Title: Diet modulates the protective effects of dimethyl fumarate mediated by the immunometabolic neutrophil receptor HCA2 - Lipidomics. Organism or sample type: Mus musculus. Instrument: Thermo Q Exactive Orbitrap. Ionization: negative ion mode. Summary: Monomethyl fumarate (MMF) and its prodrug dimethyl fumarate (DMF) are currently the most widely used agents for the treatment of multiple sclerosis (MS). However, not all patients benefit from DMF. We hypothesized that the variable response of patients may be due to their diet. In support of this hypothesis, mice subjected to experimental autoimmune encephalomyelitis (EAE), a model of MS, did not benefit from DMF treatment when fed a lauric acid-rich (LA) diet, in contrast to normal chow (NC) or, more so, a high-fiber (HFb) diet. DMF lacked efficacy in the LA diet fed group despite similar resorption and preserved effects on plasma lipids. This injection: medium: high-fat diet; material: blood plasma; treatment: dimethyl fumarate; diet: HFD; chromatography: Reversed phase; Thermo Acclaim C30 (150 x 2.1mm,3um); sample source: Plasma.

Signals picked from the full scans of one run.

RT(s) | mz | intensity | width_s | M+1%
765 | 339.200 | 7.6e4 | 55 | -
765 | 1565.860 | 7.5e4 | 18 | -
765 | 886.416 | 6.7e4 | 12 | -
767 | 871.620 | 6.7e5 | 22 | 51
767 | 1010.556 | 6.2e5 | 15 | 51
767 | 778.578 | 6.2e5 | 22 | 38
767 | 293.176 | 4.3e5 | 44 | 17
767 | 2216.461 | 4.1e5 | 11 | 122
767 | 1078.545 | 3.7e5 | 15 | 44
767 | 939.605 | 2.9e5 | 14 | 49
767 | 1131.238 | 2.8e5 | 11 | -
767 | 1146.531 | 2.0e5 | 15 | -
767 | 1568.187 | 1.9e5 | 11 | -
767 | 1007.596 | 1.8e5 | 14 | -
767 | 1214.523 | 1.1e5 | 12 | -
767 | 904.570 | 7.6e4 | 47 | -
771 | 864.613 | 4.4e5 | 18 | 49
771 | 1438.881 | 4.2e5 | 11 | 86
771 | 756.593 | 3.7e5 | 18 | 44
771 | 1584.939 | 2.7e5 | 11 | 96
771 | 862.520 | 2.5e5 | 13 | -
771 | 740.527 | 2.5e5 | 15 | -
771 | 884.600 | 2.4e5 | 15 | 66
771 | 820.613 | 1.6e5 | 11 | 69
771 | 952.587 | 1.6e5 | 11 | -
771 | 1144.746 | 1.4e5 | 14 | -
771 | 2310.465 | 1.2e5 | 14 | 150
771 | 2378.451 | 9.8e4 | 11 | 102
774 | 794.534 | 7.5e5 | 15 | 44
774 | 1594.199 | 6.2e5 | 17 | 108
774 | 756.557 | 4.8e5 | 13 | 45
774 | 888.535 | 4.3e5 | 17 | 60
774 | 1662.185 | 3.7e5 | 17 | 127
774 | 1514.153 | 3.3e5 | 13 | 94
774 | 2242.480 | 2.9e5 | 11 | 169
774 | 956.522 | 2.7e5 | 10 | -
774 | 1730.174 | 2.5e5 | 19 | 100
774 | 1144.242 | 2.2e5 | 11 | -
774 | 1798.156 | 1.7e5 | 20 | 107
774 | 1591.243 | 1.5e5 | 15 | 100
774 | 1604.222 | 1.5e5 | 13 | 119
774 | 760.587 | 1.5e5 | 14 | -
774 | 1659.225 | 1.2e5 | 19 | 100
774 | 1672.216 | 1.0e5 | 13 | -
774 | 1867.153 | 9.1e4 | 11 | -
776 | 361.164 | 5.8e5 | 123 | -
776 | 1540.168 | 5.1e5 | 13 | 124
776 | 832.527 | 4.9e5 | 20 | 47
776 | 847.626 | 4.7e5 | 20 | 41
776 | 832.544 | 3.7e5 | 20 | -
776 | 1608.153 | 3.0e5 | 13 | 79
776 | 2408.814 | 2.9e5 | 14 | 84
776 | 1617.253 | 2.6e5 | 13 | 83
776 | 1486.902 | 2.6e5 | 13 | 81
776 | 1677.143 | 2.1e5 | 13 | 71
776 | 832.716 | 1.9e5 | 17 | -
776 | 2613.769 | 1.7e5 | 14 | -
776 | 1685.239 | 1.5e5 | 20 | -
776 | 1633.224 | 1.4e5 | 19 | 99
776 | 1565.230 | 1.3e5 | 13 | -
776 | 1701.215 | 1.2e5 | 25 | 118
776 | 1746.150 | 1.2e5 | 17 | 71
776 | 2680.762 | 1.0e5 | 17 | -
776 | 840.574 | 9.9e4 | 20 | -
776 | 1030.556 | 9.5e4 | 26 | -
776 | 962.567 | 9.3e4 | 20 | -
780 | 1666.324 | 6.9e5 | 17 | 105
780 | 1824.176 | 5.2e5 | 20 | 112
780 | 2431.867 | 4.7e5 | 14 | 70
780 | 870.623 | 4.3e5 | 20 | -
780 | 822.582 | 4.3e5 | 20 | 72
780 | 869.679 | 4.0e5 | 17 | 62
780 | 849.595 | 3.4e5 | 23 | 49
780 | 914.614 | 3.4e5 | 27 | 66
780 | 2498.851 | 3.3e5 | 14 | 143
780 | 2567.841 | 3.3e5 | 14 | 76
780 | 876.635 | 3.1e5 | 20 | 58
780 | 1251.793 | 2.7e5 | 14 | -
780 | 890.570 | 2.6e5 | 23 | 57
780 | 937.664 | 2.6e5 | 20 | 67
780 | 2475.799 | 2.3e5 | 14 | 107
780 | 2543.791 | 1.8e5 | 14 | 136
780 | 899.689 | 1.8e5 | 14 | 65
780 | 917.587 | 1.6e5 | 23 | 48
780 | 773.535 | 1.3e5 | 14 | -
780 | 2611.766 | 1.3e5 | 14 | -
780 | 1770.209 | 1.1e5 | 20 | 91
780 | 1728.230 | 9.7e4 | 22 | -
780 | 962.612 | 9.0e4 | 20 | -
780 | 1715.232 | 9.0e4 | 26 | -
780 | 1773.197 | 6.8e4 | 14 | 116
780 | 609.342 | 6.7e4 | 33 | -
784 | 836.583 | 5.8e5 | 31 | 49
784 | 1847.229 | 5.5e5 | 20 | 117
784 | 1734.309 | 4.0e5 | 14 | 113
784 | 1915.218 | 3.2e5 | 20 | 131
784 | 1892.162 | 3.1e5 | 23 | 109
784 | 1802.297 | 3.0e5 | 14 | 94
784 | 982.601 | 2.1e5 | 37 | 66
784 | 1960.145 | 1.6e5 | 23 | 126
